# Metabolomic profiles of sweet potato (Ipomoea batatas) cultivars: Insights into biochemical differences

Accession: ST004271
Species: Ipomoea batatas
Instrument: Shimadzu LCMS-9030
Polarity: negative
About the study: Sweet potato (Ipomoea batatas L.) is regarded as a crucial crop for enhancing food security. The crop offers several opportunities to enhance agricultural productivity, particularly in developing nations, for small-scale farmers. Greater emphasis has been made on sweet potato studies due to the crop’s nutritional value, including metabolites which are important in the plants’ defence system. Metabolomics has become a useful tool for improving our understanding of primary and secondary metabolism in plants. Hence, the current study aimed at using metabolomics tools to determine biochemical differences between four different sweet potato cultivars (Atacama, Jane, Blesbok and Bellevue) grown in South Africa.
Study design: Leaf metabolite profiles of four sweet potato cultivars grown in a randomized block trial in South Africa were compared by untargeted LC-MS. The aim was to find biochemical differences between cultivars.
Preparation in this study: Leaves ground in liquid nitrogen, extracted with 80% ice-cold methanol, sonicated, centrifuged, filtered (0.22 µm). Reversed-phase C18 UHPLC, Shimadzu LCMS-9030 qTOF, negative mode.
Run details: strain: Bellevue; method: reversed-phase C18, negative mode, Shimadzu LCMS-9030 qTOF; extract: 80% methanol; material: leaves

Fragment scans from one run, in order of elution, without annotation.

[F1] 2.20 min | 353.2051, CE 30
**very strong (50-100%)** 135.045, 173.045, 191.056
**strong (15-50%)** 179.035
**medium (4-15%)** 134.037, 137.025, 155.037
**weak (0-4%)** 161.025

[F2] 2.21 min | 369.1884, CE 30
**very strong (50-100%)** 207.051
**medium (4-15%)** 109.029, 129.019, 135.045
**weak (0-4%)** 127.040

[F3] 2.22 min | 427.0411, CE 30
**very strong (50-100%)** 207.051, 391.064
**strong (15-50%)** 179.033, 201.015

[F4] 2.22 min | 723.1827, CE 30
**very strong (50-100%)** 173.045, 353.090
**strong (15-50%)** 129.523

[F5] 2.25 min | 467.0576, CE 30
**very strong (50-100%)** 207.050

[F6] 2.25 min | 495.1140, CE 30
**very strong (50-100%)** 283.025

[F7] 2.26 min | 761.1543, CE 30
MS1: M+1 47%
**very strong (50-100%)** 391.063
**strong (15-50%)** 207.053
**medium (4-15%)** 761.148

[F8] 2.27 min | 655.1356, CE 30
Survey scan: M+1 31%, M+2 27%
**very strong (50-100%)** 207.052
**strong (15-50%)** 120.996

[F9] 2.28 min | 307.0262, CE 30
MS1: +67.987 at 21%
**very strong (50-100%)** 102.987, 142.978

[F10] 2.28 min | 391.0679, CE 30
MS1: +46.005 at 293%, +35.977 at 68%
**very strong (50-100%)** 161.029

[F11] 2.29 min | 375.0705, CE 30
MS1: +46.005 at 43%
**very strong (50-100%)** 177.019

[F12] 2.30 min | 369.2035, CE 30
**very strong (50-100%)** 207.051
**medium (4-15%)** 109.029, 129.019
**weak (0-4%)** 127.038
